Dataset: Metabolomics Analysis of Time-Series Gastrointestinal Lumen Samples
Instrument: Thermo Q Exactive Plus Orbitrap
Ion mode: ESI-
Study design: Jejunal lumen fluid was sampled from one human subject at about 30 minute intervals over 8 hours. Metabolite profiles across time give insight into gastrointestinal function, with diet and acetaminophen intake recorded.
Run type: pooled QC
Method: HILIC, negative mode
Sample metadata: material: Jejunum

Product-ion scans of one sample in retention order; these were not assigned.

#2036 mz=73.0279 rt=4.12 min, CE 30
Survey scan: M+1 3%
Product m/z  Int.
50.228       2
52.879       2
52.910       3
52.985       2
53.220       3
55.147       3
55.154       2
55.247       2
56.501       2
57.494       3
59.689       3
63.797       3
64.077       2
64.999       2
69.034       2
69.331       2
70.796       2
73.028       100

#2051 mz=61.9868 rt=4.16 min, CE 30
Product m/z  Int.
61.987       100

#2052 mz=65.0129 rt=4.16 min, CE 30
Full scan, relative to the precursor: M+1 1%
Product m/z  Int.
53.332       1
54.719       1
61.811       1
65.013       100

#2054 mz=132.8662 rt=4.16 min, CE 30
Product m/z  Int.
106.977      2
111.729      2
132.866      100

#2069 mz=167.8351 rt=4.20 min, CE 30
Product m/z  Int.
132.866      100
167.835      18

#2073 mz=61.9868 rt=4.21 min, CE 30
Product m/z  Int.
61.987       100

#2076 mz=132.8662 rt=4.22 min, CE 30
Product m/z  Int.
61.024       1
106.416      1
129.911      2
132.866      100

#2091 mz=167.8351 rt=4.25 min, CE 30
Product m/z  Int.
132.866      100
141.020      2
167.835      18

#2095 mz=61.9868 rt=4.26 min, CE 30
Product m/z  Int.
61.987       100

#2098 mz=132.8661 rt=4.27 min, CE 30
Product m/z  Int.
50.133       1
54.791       1
68.919       1
70.332       1
123.365      1
132.866      100

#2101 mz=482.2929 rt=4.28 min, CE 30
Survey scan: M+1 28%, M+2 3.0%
Product m/z  Int.
53.587       3
53.591       1
120.569      1
197.129      1
482.293      100

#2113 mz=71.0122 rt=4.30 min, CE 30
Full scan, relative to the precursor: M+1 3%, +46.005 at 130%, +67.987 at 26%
Product m/z  Int.
60.321       19
71.012       100

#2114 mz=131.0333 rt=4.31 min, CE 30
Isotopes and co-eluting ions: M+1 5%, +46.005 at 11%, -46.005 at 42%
Product m/z  Int.
51.083       18
53.266       17
57.033       34
62.477       19
69.989       18
85.028       100
105.678      17

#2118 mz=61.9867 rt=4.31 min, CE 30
Product m/z  Int.
61.987       100

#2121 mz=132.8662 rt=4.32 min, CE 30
Product m/z  Int.
51.305       1
53.721       1
54.862       1
55.628       1
72.448       1
119.518      2
132.866      100

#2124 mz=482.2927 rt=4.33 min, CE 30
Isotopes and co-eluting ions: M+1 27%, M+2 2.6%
Product m/z  Int.
53.587       3
53.591       1
120.569      1
482.292      100

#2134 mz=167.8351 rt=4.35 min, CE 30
Product m/z  Int.
132.866      100
167.835      23

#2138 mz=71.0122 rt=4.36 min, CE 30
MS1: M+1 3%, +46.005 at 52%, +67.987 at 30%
Product m/z  Int.
50.552       17
63.280       16
66.687       16
71.012       100

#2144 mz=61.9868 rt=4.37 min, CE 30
Product m/z  Int.
61.987       100

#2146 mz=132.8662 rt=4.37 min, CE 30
Product m/z  Int.
51.946       1
88.062       1
132.866      100

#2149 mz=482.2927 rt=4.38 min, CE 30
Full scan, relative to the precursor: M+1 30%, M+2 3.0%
Product m/z  Int.
197.125      1
482.293      100

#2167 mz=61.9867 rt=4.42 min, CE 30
Product m/z  Int.
61.987       100

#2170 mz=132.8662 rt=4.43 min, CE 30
Product m/z  Int.
69.856       1
86.569       1
87.990       1
132.866      100

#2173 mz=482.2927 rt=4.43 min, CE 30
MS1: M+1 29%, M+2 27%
Product m/z  Int.
53.587       3
482.293      100

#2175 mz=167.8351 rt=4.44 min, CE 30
Product m/z  Int.
132.866      100
167.835      17

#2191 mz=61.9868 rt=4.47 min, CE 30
Product m/z  Int.
61.987       100

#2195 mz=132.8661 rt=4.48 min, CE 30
Product m/z  Int.
54.636       1
54.735       1
57.731       1
67.207       1
91.154       1
125.186      1
132.866      100

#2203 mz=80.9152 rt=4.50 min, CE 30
Product m/z  Int.
80.915       100

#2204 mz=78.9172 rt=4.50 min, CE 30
Product m/z  Int.
78.917       100

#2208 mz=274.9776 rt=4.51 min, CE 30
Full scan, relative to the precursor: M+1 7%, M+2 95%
Product m/z  Int.
78.917       19
180.027      5
195.051      100
